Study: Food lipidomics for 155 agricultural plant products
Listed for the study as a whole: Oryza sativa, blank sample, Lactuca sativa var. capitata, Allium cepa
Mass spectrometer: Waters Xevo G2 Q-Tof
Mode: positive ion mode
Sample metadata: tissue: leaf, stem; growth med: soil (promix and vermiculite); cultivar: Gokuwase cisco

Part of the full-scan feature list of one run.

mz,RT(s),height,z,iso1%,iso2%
188.9577,291,7.0e2,-,-,-
808.5548,291,3.7e2,-,-,-
839.6123,293,8.3e2,-,-,-
640.4978,293,7.7e2,-,-,-
932.6001,293,6.3e2,-,-,-
901.5350,293,5.0e2,-,-,-
550.4120,294,1.4e3,-,-,-
149.0226,294,8.5e2,-,-,-
889.5019,294,7.0e2,-,-,-
676.6008,294,6.9e2,-,-,-
628.4890,294,3.3e2,-,-,-
991.6564,294,3.0e2,-,-,-
378.3290,294,3.0e2,-,-,-
950.5968,296,1.3e3,-,-,-
567.4198,296,1.0e3,-,-,-
448.8354,296,8.7e2,-,-,-
826.6240,296,8.4e2,-,-,-
149.9336,296,7.1e2,-,-,-
640.5995,296,5.4e2,-,-,-
827.6162,296,4.0e2,-,-,-
800.6094,297,1.4e3,-,-,-
568.4164,297,9.8e2,-,-,-
869.5385,297,8.0e2,-,-,-
170.1335,297,7.4e2,-,-,-
549.4839,297,7.2e2,-,-,-
905.5065,297,5.0e2,-,-,-
897.6955,297,4.8e2,-,-,-
712.4936,297,4.6e2,-,-,-
585.4381,297,4.1e2,-,-,-
169.1365,297,3.8e2,-,-,-
949.6252,297,3.1e2,-,-,-
167.0333,297,2.9e2,-,-,-
641.5863,298,9.2e2,-,-,-
149.0263,298,5.1e2,-,-,-
924.6930,299,6.2e2,-,-,-
888.5830,299,3.7e2,-,-,-
810.5634,299,3.7e2,-,-,-
938.7067,299,2.9e2,-,-,-
791.6372,300,4.4e2,-,-,-
791.6032,300,3.6e2,-,-,-
716.5175,300,2.9e2,-,-,-
668.6145,301,1.2e3,1,51,-
852.6439,301,1.1e3,-,-,-
947.5907,301,4.6e2,-,-,-
639.5695,303,1.4e3,-,-,-
856.6813,303,1.1e3,-,-,-
598.4374,303,8.9e2,-,-,-
967.5745,303,3.5e2,-,-,-
924.5255,305,1.3e3,-,-,-
581.4740,305,7.1e2,-,-,-
690.5037,305,6.3e2,-,-,-
927.5328,307,1.4e3,-,-,-
486.4296,307,1.4e3,-,-,-
925.5621,307,9.5e2,-,-,-
470.4047,307,3.4e2,-,-,-
1463.9896,311,9.5e2,-,-,-
894.7674,313,8.3e2,-,-,-
1339.8121,314,1.0e3,-,-,-
893.9288,314,1.0e3,-,-,-
894.1598,314,7.2e2,-,-,-
895.2153,314,5.8e2,-,-,-
954.6112,314,4.7e2,-,-,-
637.5390,314,4.3e2,-,-,-
897.3616,314,3.2e2,-,-,-
894.8073,314,9.0e2,1,56,-
1466.0022,314,6.5e2,-,-,-
876.5120,314,4.4e2,-,-,-
940.5107,314,3.0e2,-,-,-
899.5526,315,1.6e3,-,-,-
612.4753,318,5.8e2,-,-,-
892.3793,318,5.1e2,-,-,-
568.4307,318,5.0e2,-,-,-
586.5399,319,1.1e3,-,-,-
778.5382,319,5.1e2,-,-,-
771.6072,319,4.5e2,-,-,-
817.5735,322,4.0e2,-,-,-
551.5018,323,1.6e3,-,-,-
783.5634,323,1.3e3,-,-,-
149.0245,323,6.7e2,-,-,-
761.5704,323,4.8e2,-,-,-
313.2741,325,1.2e3,-,-,-
597.4728,325,1.2e3,-,-,-
787.5902,325,9.8e2,-,-,-
597.4204,325,6.3e2,-,-,-
555.4417,327,1.1e3,-,-,-
598.4516,327,1.1e3,-,-,-
976.7316,327,1.1e3,-,-,-
488.4833,327,1.0e3,-,-,-
842.5863,327,7.4e2,-,-,-
993.6317,327,5.7e2,-,-,-
868.5309,327,3.5e2,-,-,-
697.6555,327,3.2e2,-,-,-
391.2840,329,1.3e3,-,-,-
855.6669,329,1.2e3,-,-,-
812.6341,329,1.1e3,-,-,-
1019.7777,329,7.9e2,-,-,-
177.1632,329,7.1e2,-,-,-
965.6077,329,5.3e2,-,-,-
598.4368,329,3.8e2,-,-,-
858.6140,330,3.9e2,-,-,-
